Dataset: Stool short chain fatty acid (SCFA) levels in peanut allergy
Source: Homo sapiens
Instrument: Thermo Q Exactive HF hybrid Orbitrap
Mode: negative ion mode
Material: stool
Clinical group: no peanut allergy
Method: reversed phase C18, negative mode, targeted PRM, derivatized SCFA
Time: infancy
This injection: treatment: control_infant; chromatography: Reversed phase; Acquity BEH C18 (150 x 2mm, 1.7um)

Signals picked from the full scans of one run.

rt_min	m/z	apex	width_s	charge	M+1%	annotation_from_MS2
4.02	215.0089	1.5e6	1	-	-	C10H3N2O4-
4.02	213.1033	2.5e5	4	1	10
4.02	162.0184	2.3e5	1	-	-
4.02	233.1540	1.7e5	3	1	17
4.02	154.9892	4.5e4	2	-	-
4.02	170.9843	3.0e4	3	-	-
4.02	225.1065	6.0e5	4	1	11
4.02	197.0749	3.0e5	5	1	8
4.02	194.0561	2.3e5	4	1	8
4.02	245.1599	2.3e5	5	1	13
4.02	239.1222	1.9e5	6	1	13
4.02	222.0876	1.1e5	8	1	17
4.02	208.0718	7.3e4	4	-	-
4.02	180.0403	4.7e4	6	-	-
4.03	283.0851	3.3e5	9	1	10
4.03	236.1033	7.3e4	7	-	-
4.03	244.1536	2.9e4	6	-	-
4.04	242.8992	6.7e4	4	-	-
4.04	472.8325	4.0e4	3	-	-
4.04	264.8718	3.9e4	4	-	-
4.04	189.0870	3.4e4	9	-	-
4.04	386.8406	2.4e4	3	-	-
4.05	190.9274	2.3e6	4	1	3
4.05	290.8532	1.4e5	3	1	12
4.05	207.9178	1.2e5	4	-	-
4.05	174.8860	1.1e5	5	-	-
4.05	240.9102	1.1e5	4	-	-
4.05	196.8840	9.4e4	4	-	-
4.05	336.8583	9.2e4	3	-	-
4.05	257.8185	9.0e4	27	-	-
4.05	196.8936	8.8e4	4	-	-
4.05	375.8427	8.6e4	4	-	-
4.05	255.8214	8.4e4	27	-	-
4.05	265.8503	7.8e4	31	-	-
4.05	358.8406	7.5e4	3	-	-
4.05	256.9200	4.9e4	4	-	-
4.05	267.8474	4.9e4	37	-	-
4.05	308.8633	4.5e4	3	-	-
4.05	404.8454	4.4e4	3	-	-
4.05	321.8715	3.7e4	4	-	-
4.05	334.8798	3.4e4	8	-	-
4.05	236.8772	3.1e4	4	-	-
4.05	259.9189	2.8e4	4	-	-
4.05	365.8138	2.7e4	4	-	-
4.05	294.8299	2.7e4	3	-	-
4.05	474.8332	2.4e4	4	-	-
4.05	280.8242	2.4e4	3	-	-
4.06	215.8676	4.7e5	22	-	-
4.06	184.9149	3.0e5	5	-	-
4.06	307.8554	1.9e5	4	-	-
4.06	187.8725	1.3e5	15	-	-
4.06	261.8504	1.2e5	4	1	18
4.06	252.9028	1.0e5	4	-	-
4.06	216.8528	9.5e4	3	-	-
4.06	246.8858	8.5e4	4	-	-
4.06	189.8697	7.9e4	14	-	-
4.06	257.8560	5.7e4	4	-	-
4.06	256.8459	4.3e4	2	-	-
4.06	185.9150	3.4e4	5	-	-
4.06	314.8734	3.2e4	5	-	-
4.06	213.8723	3.1e4	13	-	-
4.06	176.8829	3.1e4	5	-	-
4.06	340.8538	3.0e4	3	-	-
4.06	310.8637	2.7e4	4	-	-
4.06	305.8601	2.5e4	4	-	-
4.06	348.8116	2.4e4	2	-	-
4.06	189.9305	1.4e5	10	-	-
4.06	338.8583	7.6e4	4	-	-
4.06	261.8918	6.2e4	12	-	-
4.06	201.9051	4.8e4	6	-	-
4.06	297.8265	4.1e4	4	-	-
4.06	406.8459	3.9e4	4	-	-
4.06	443.8300	3.8e4	5	-	-
4.06	218.8529	3.8e4	4	-	-
4.06	259.8156	3.2e4	19	-	-
4.06	236.8867	2.9e4	6	-	-
4.06	332.8461	2.9e4	4	-	-
4.06	242.8740	2.7e4	6	-	-
4.06	264.8587	2.6e4	4	-	-
4.07	217.8647	3.2e5	22	-	-
4.07	173.9250	1.8e5	5	-	-
4.07	299.9185	1.4e5	12	-	-
4.07	329.8378	4.6e4	5	-	-
4.07	339.9107	2.9e4	5	-	-
4.07	320.8902	2.9e4	5	-	-
4.07	237.8872	2.5e4	9	-	-
4.08	203.9358	1.3e5	9	-	-
4.08	263.8888	4.0e4	12	-	-
4.08	198.8843	3.2e4	5	-	-
4.08	196.9208	5.0e4	9	-	-
4.08	355.8613	3.3e4	6	-	-
4.09	362.8749	7.0e4	11	-	-
4.09	157.8617	6.2e4	12	-	-
4.09	159.8588	4.1e4	11	-	-
4.09	311.8512	3.7e4	7	-	-
4.09	340.8588	3.4e4	3	-	-
4.09	198.8938	3.3e4	8	-	-
4.09	445.8304	3.2e4	7	-	-
4.09	342.8543	2.7e4	5	-	-
4.09	379.8386	2.7e4	4	-	-
4.09	192.9278	7.9e5	9	1	4
4.09	260.9157	4.0e5	11	-	-
4.09	227.8935	1.3e5	44	-	-
4.09	163.8961	1.1e5	6	-	-
4.09	250.8868	8.7e4	11	-	-
4.09	396.8904	7.4e4	9	-	-
4.09	257.9130	7.0e4	31	-	-
4.09	209.9180	5.4e4	11	-	-
4.09	219.8617	5.3e4	18	-	-
4.09	390.8736	4.3e4	11	-	-
4.09	416.8458	4.1e4	9	-	-
4.09	208.9306	3.9e4	27	-	-
4.09	348.8581	3.9e4	10	-	-
4.09	252.8827	3.2e4	9	-	-
4.09	211.9135	2.5e4	7	-	-
4.09	323.8719	2.4e4	5	-	-
4.09	299.8271	2.4e4	8	-	-
4.09	328.9030	1.7e5	11	1	7
4.09	309.8558	9.8e4	7	-	-
4.09	239.9022	9.5e4	37	-	-
4.09	420.8404	7.7e4	23	-	-
4.09	257.9184	5.3e4	10	-	-
4.09	324.8580	4.4e4	12	-	-
4.09	224.9205	4.2e4	25	-	-
4.09	165.8931	3.5e4	6	-	-
4.09	320.8638	3.0e4	8	-	-
4.09	398.8858	2.5e4	10	-	-
4.09	179.9016	2.5e4	12	-	-
4.09	264.9087	2.5e4	7	-	-
4.10	235.9253	2.1e6	70	-	-
4.10	207.9302	1.5e6	28	1	3
4.10	205.8388	5.9e5	31	-	-
4.10	207.8358	5.8e5	31	1	3
4.10	197.9014	2.1e5	25	-	-
4.10	275.9179	2.0e5	33	-	-
4.10	352.8529	1.9e5	21	-	-
4.10	262.9112	1.6e5	11	-	-
4.10	233.9300	1.5e5	64	-	-
4.10	179.9351	1.1e5	19	-	-
4.10	197.8069	1.1e5	15	-	-
4.10	182.8989	1.1e5	9	-	-
4.10	322.8861	7.9e4	8	-	-
4.10	377.8430	5.4e4	8	-	-
4.10	324.8816	4.6e4	37	-	-
4.10	187.9408	4.2e4	9	-	-
4.10	358.8190	3.7e4	19	-	-
4.10	342.8241	3.5e4	18	-	-
4.10	356.8299	3.4e4	17	-	-
4.10	184.8941	3.0e4	9	-	-
4.10	184.8961	2.9e4	6	-	-
4.10	320.8704	2.8e4	8	-	-
4.10	392.8691	2.6e4	11	-	-
4.10	458.8610	2.4e4	8	-	-
4.10	225.8965	3.8e5	51	1	3
4.10	285.9079	2.9e5	56	-	-
4.10	205.9349	1.0e5	27	-	-
4.10	195.8098	9.3e4	14	-	-
4.10	275.8790	8.8e4	37	-	-
4.10	203.8434	4.1e4	29	-	-
4.10	277.9059	3.1e4	8	-	-
4.10	179.8408	3.0e4	19	-	-
4.10	153.8673	2.6e4	6	-	-
4.10	424.8175	2.4e4	22	-	-
4.11	229.8734	3.2e4	30	-	-
4.11	199.8986	6.9e4	23	-	-
4.11	318.8745	4.7e4	11	-	-
4.11	236.9257	4.7e4	53	-	-
4.11	335.8903	3.9e4	47	-	-
4.11	273.9178	3.9e4	27	-	-
4.12	241.8913	1.1e5	44	-	-
4.12	271.9205	8.7e4	44	-	-
4.12	315.8631	3.0e4	23	-	-
4.12	301.9176	2.7e4	53	-	-
4.12	339.9109	2.3e4	6	-	-
4.12	371.9002	2.2e5	69	-	-
4.12	349.9367	5.4e4	69	-	-
4.12	309.8694	4.0e4	26	-	-
4.12	177.8436	3.4e4	16	-	-
4.12	237.8966	2.4e4	1	-	-
4.13	235.9435	4.4e4	47	-	-
4.13	291.8830	3.4e4	24	-	-
4.13	297.9001	3.0e4	32	-	-
4.13	167.8354	2.8e4	27	-	-
4.13	377.8662	2.5e4	38	-	-
4.14	303.9129	3.7e5	70	-	-
4.14	281.9494	2.0e5	65	-	-
4.14	232.0026	1.9e5	5	1	8
4.14	241.8818	7.9e4	38	-	-
4.14	247.9230	6.7e4	24	-	-
4.14	265.8893	6.3e4	30	-	-
4.14	277.8761	3.3e4	36	-	-
4.14	350.8576	3.1e4	14	-	-
4.14	427.8575	2.8e4	26	-	-
4.14	353.8953	1.1e5	71	-	-
4.14	236.9287	1.0e5	54	-	-
4.14	343.9053	5.7e4	23	-	-
4.14	488.8277	3.2e4	21	-	-
4.14	325.9004	3.0e4	23	-	-
4.14	292.9083	3.3e4	30	-	-
4.14	375.8771	2.9e4	37	-	-
4.14	410.8116	2.6e4	16	-	-
4.14	365.8882	2.3e4	23	-	-
4.15	343.8663	3.7e4	39	-	-
4.15	421.8828	5.1e4	60	-	-
4.16	331.9318	4.9e4	36	-	-
4.16	359.8704	3.8e4	26	-	-
4.16	365.8824	6.4e4	64	-	-
4.17	439.8876	5.2e4	90	-	-
4.17	237.9295	3.9e4	51	-	-
4.17	309.8789	6.6e4	50	-	-
4.18	293.8842	4.3e4	54	-	-
4.19	253.9544	4.0e4	30	-	-
4.19	283.9129	2.6e4	69	-	-
4.20	238.9309	1.4e5	3	-	-
4.20	252.9156	6.6e4	64	-	-
4.20	443.8646	2.5e4	31	-	-
4.20	361.8716	6.0e4	57	-	-
4.22	323.1103	4.1e4	4	-	-
4.22	307.8898	2.5e4	21	-	-
4.25	187.9333	2.4e4	100	-	-
4.27	238.9309	1.6e5	7	-	-
4.27	154.8972	3.1e4	212	-	-
4.27	433.8700	3.1e4	65	-	-
4.30	254.0775	2.8e4	5	-	-
4.31	222.8851	2.4e4	208	-	-
4.38	197.0421	7.1e4	76	-	-
4.38	233.9460	3.0e4	41	-	-
4.39	238.9309	1.6e5	9	-	-
4.42	157.0105	1.0e5	104	-	-
4.44	312.0831	1.4e5	14	1	14
4.45	310.1039	2.3e4	4	-	-
4.50	224.9984	2.9e4	60	-	-
4.66	215.0089	8.2e4	1	-	-
4.66	340.0778	4.3e4	4	-	-
4.69	238.9309	1.6e5	16	-	-
4.70	254.0776	7.8e4	4	1	13
4.75	210.0510	1.3e5	4	1	10
4.78	229.9869	3.4e4	4	-	-
4.79	238.9309	1.6e5	12	-	-
4.82	224.0669	4.2e4	4	-	-
4.84	213.0218	2.4e4	65	-	-
4.93	337.1148	6.5e4	3	1	20
5.00	238.9309	1.7e5	4	-	-
5.06	238.9309	1.7e5	4	-	-
5.11	215.0090	3.1e4	3	-	-
5.11	165.0181	2.9e4	90	-	-
5.18	263.0780	1.4e6	4	1	13
5.18	238.9309	1.6e5	6	-	-
5.18	331.0654	1.3e5	4	1	15
5.18	326.0736	9.6e4	4	-	-
5.18	299.0547	5.8e4	4	1	13
5.18	399.0527	4.4e4	3	-	-
5.18	321.0365	2.9e4	3	-	-
5.22	238.9310	1.6e5	6	-	-
5.29	294.1091	3.5e4	3	-	-
5.33	420.2724	2.7e4	3	-	-
5.37	265.0938	5.0e4	4	-	-
5.37	268.1126	4.9e4	4	-	-
5.48	224.0669	7.6e5	4	1	10
5.48	287.0628	9.2e4	3	1	12
5.48	292.0546	3.9e4	4	-	-
5.49	260.0438	4.7e4	4	-	-
5.54	218.0143	2.8e4	9	-	-
5.54	276.9315	3.2e4	8	-	-
5.55	180.0403	1.4e6	9	1	8
5.55	216.0173	7.4e4	9	-	-
5.56	243.0364	1.4e5	9	1	8
5.56	248.0282	3.4e4	8	1	20
5.58	238.0826	2.5e5	4	1	12
5.58	301.0784	4.7e4	4	1	16
5.59	252.0619	1.2e5	4	1	11
5.65	268.0934	2.6e4	3	-	-
5.69	197.1230	8.1e4	1	-	-
5.69	215.0088	3.0e4	3	-	-
5.70	230.8992	2.4e4	233	-	-
5.71	295.9637	3.5e4	9	-	-
5.72	287.1071	2.5e4	5	-	-
5.72	154.9269	9.1e4	2	-	-
5.72	191.9454	1.2e5	5	-	-
5.72	153.0515	4.5e4	5	-	-
5.72	321.9402	3.4e4	7	-	-
5.73	409.9851	1.0e5	5	-	-
5.73	323.9372	3.0e4	5	-	-
5.73	431.1349	5.1e4	5	1	22
5.74	295.0427	3.2e4	5	-	-
5.74	234.0489	2.9e4	6	-	-
5.74	199.0752	2.3e4	6	-	-
5.74	395.1584	4.4e4	5	-	-
5.74	178.0246	4.3e4	7	-	-
5.74	154.0688	3.1e4	5	-	-
5.74	327.1384	2.4e4	5	-	-
5.75	260.0710	6.4e5	7	1	9
5.75	243.0807	1.7e5	6	1	15
5.75	265.0628	1.1e5	5	1	14
5.75	154.9269	1.0e5	100	-	-
5.75	295.0521	8.5e4	6	1	9
5.75	392.1397	5.9e4	5	1	18
5.75	293.9661	5.2e4	9	-	-
5.75	246.9357	2.6e4	157	-	-
5.75	197.0747	2.4e7	6	1	9
5.75	233.0518	2.6e6	6	1	9
5.75	198.0720	2.5e5	6	-	-
5.75	196.0687	2.4e5	5	-	-
5.75	190.9275	1.7e5	2	-	-
5.75	195.0533	1.6e5	6	1	12
5.75	311.0683	1.0e5	6	-	-
5.75	151.0499	3.4e4	6	-	-
5.75	311.9338	2.4e4	14	-	-
5.76	194.0562	1.7e7	6	1	8
5.76	230.0330	1.7e6	6	1	9
5.76	240.0618	9.0e4	6	1	11
5.76	341.9976	7.0e4	6	-	-
5.76	152.0452	6.6e4	5	-	-
5.76	406.9662	6.5e4	6	-	-
5.76	227.0376	5.3e4	54	-	-
5.76	228.9021	3.6e4	236	-	-
5.76	331.9690	3.5e4	6	-	-
5.76	215.0089	2.9e4	2	-	-
5.76	318.9212	2.6e4	6	-	-
5.76	338.9787	5.4e4	5	-	-
5.76	292.9450	2.7e4	7	-	-
5.76	232.0455	2.7e4	5	-	-
5.77	428.1161	6.3e4	5	1	22
5.77	425.0977	2.7e4	3	-	-
5.77	196.0629	6.1e4	6	-	-
5.77	284.0882	3.2e4	4	-	-
5.77	330.0936	3.1e4	3	-	-
5.77	389.1210	2.5e4	4	-	-
5.78	164.9463	1.9e5	67	-	-
5.78	238.9310	1.9e5	95	-	-
5.78	197.0257	1.5e5	2	-	-
5.78	262.0439	8.1e4	5	1	20
5.78	308.0494	7.3e4	6	-	-
5.78	233.0335	4.9e4	5	-	-
5.78	254.9258	4.0e4	154	-	-
5.78	328.9502	2.6e4	4	-	-
5.78	257.0521	4.2e5	7	1	9
5.78	292.0335	6.2e4	5	-	-
5.81	190.9274	1.6e5	120	-	-
5.81	159.0650	5.9e4	138	-	-
5.81	290.9472	3.9e4	9	-	-
5.85	158.9773	2.1e5	143	-	-
5.85	181.9460	4.2e4	65	-	-
5.86	215.0089	3.5e4	3	-	-
5.93	209.8329	2.8e4	63	-	-
5.94	207.8358	8.6e4	63	-	-
5.94	205.8387	8.6e4	64	-	-
6.00	293.1251	2.8e4	3	-	-
6.10	233.9529	2.9e5	3	1	7
6.14	353.1461	4.8e4	3	1	17
6.15	154.0133	1.5e5	3	1	7
6.18	421.0096	2.7e4	3	-	-
6.18	419.0119	3.3e4	3	-	-
6.19	321.1133	6.5e4	2	1	15
6.24	257.0674	3.6e5	3	1	13	C12H9N4O3-
6.24	320.0630	3.7e4	3	-	-
6.24	353.9581	2.6e4	3	-	-
6.31	284.1407	4.9e4	3	1	16
6.31	347.1363	2.5e4	3	-	-
6.33	279.1093	3.3e4	4	-	-
6.40	173.0808	6.4e4	95	-	-
6.42	171.0651	9.5e4	65	-	-
6.42	285.0797	4.6e4	18	1	16
6.45	292.0570	4.0e4	3	1	17
6.47	257.1025	3.0e4	28	-	-
6.48	264.0621	5.7e4	3	1	10
6.59	195.0653	3.3e4	3	-	-
6.60	238.0826	1.6e5	3	1	12
6.60	301.0785	3.0e4	3	-	-
6.61	337.1149	6.2e4	3	1	18
6.67	243.1231	2.9e4	65	-	-
6.69	234.0513	9.7e4	3	1	12
6.71	212.0192	2.4e4	55	-	-
6.80	282.1282	2.4e4	5	-	-
6.85	206.0563	5.5e4	3	1	12
6.86	213.0461	4.6e4	2	-	-
6.87	325.1168	2.4e4	2	-	-
6.89	187.0965	1.8e5	28	-	-
6.89	277.1025	9.8e4	5	1	14
6.89	309.9942	9.0e4	5	-	-
6.89	172.9402	5.6e4	66	-	-
6.89	288.9360	2.3e4	15	-	-
6.89	463.1917	1.2e5	4	1	22
6.89	311.9921	5.0e4	6	-	-
6.89	337.9685	4.0e4	4	-	-
6.90	214.1004	3.5e5	4	1	11
6.90	259.1090	2.6e5	4	1	11
6.90	213.1031	3.5e7	4	1	10
6.90	249.0801	4.0e6	4	1	10
6.90	281.0910	1.6e5	4	1	12
6.90	164.9463	1.3e5	7	-	-
6.90	327.0964	1.2e5	4	1	15
6.90	427.2147	1.1e5	3	1	23
6.90	191.9452	1.1e5	2	-	-
6.90	311.0805	8.7e4	4	-	-
6.90	250.0776	4.8e4	4	-	-
6.90	275.0931	3.7e4	4	-	-
6.90	343.1665	3.6e4	3	-	-
6.90	295.0793	3.4e4	34	-	-
6.91	212.0972	9.7e5	4	-	-
